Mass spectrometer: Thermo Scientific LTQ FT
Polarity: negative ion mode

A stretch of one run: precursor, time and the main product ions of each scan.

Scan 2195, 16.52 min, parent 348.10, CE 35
206.99 (100), 207.98 (4), 210.99 (2), 267.12 (1), 278.93 (5), 280.89 (1), 288.98 (1), 290.85 (24), 302.87 (3), 304.02 (99), 305.06 (7)

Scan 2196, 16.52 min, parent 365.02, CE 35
152.91 (33), 157.04 (4), 207.02 (5), 210.97 (77), 211.98 (5), 284.99 (20), 306.72 (4), 318.93 (13), 319.85 (5), 320.91 (63), 321.95 (8), 327.11 (4), 346.97 (100), 348.07 (10)

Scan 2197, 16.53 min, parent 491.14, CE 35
209.05 (8), 251.02 (60), 252.07 (11), 281.05 (39), 281.98 (8), 311.08 (17), 353.12 (11), 370.93 (100), 372.10 (10), 383.05 (12), 401.06 (12), 444.87 (44), 445.88 (13), 473.08 (21)

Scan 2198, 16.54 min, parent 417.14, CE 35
195.01 (8), 206.98 (33), 208.06 (5), 255.03 (100), 255.98 (10), 274.89 (4), 304.04 (38), 305.07 (5), 347.84 (22), 348.89 (25), 350.02 (4), 370.06 (2), 370.95 (5), 372.03 (2)

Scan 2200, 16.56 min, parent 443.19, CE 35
143.10 (31), 161.00 (36), 189.08 (22), 219.02 (45), 220.81 (100), 221.99 (23), 222.96 (34), 237.01 (41), 299.14 (63), 395.07 (34), 395.95 (31), 396.85 (37), 398.18 (25), 399.82 (54)

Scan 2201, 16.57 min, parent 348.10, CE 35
206.99 (99), 208.08 (3), 278.98 (3), 280.88 (2), 290.89 (26), 302.90 (1), 304.03 (100), 305.16 (5), 320.84 (1), 331.16 (1)

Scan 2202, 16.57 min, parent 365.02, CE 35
152.91 (39), 184.16 (6), 203.09 (6), 207.08 (11), 210.95 (87), 211.99 (8), 285.04 (21), 318.91 (25), 320.08 (15), 320.93 (69), 321.98 (10), 328.97 (7), 346.97 (100), 348.08 (10)

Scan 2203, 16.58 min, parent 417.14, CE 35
195.04 (6), 207.09 (50), 208.06 (6), 209.15 (3), 255.00 (100), 256.10 (17), 274.85 (7), 304.00 (39), 305.09 (6), 347.80 (25), 348.81 (34), 349.77 (5), 369.97 (3), 370.92 (3)

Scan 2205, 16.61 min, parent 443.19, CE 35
142.86 (52), 161.00 (52), 179.06 (24), 218.94 (44), 220.84 (100), 223.02 (29), 233.03 (24), 237.08 (86), 298.91 (38), 375.06 (26), 396.06 (33), 397.02 (54), 399.47 (33), 425.20 (22)

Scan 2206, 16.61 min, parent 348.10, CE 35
187.05 (1), 207.01 (100), 208.02 (4), 278.85 (4), 280.83 (1), 290.85 (28), 303.99 (99), 305.04 (5)

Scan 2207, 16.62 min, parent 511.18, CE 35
443.21 (3), 465.04 (100), 466.02 (23)

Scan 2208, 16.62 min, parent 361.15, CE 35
112.99 (64), 118.97 (50), 137.08 (100), 143.07 (57), 160.98 (44), 163.04 (53), 179.16 (26), 197.12 (33), 198.03 (36), 199.01 (54), 313.97 (39), 315.01 (54), 316.02 (65), 316.83 (32)
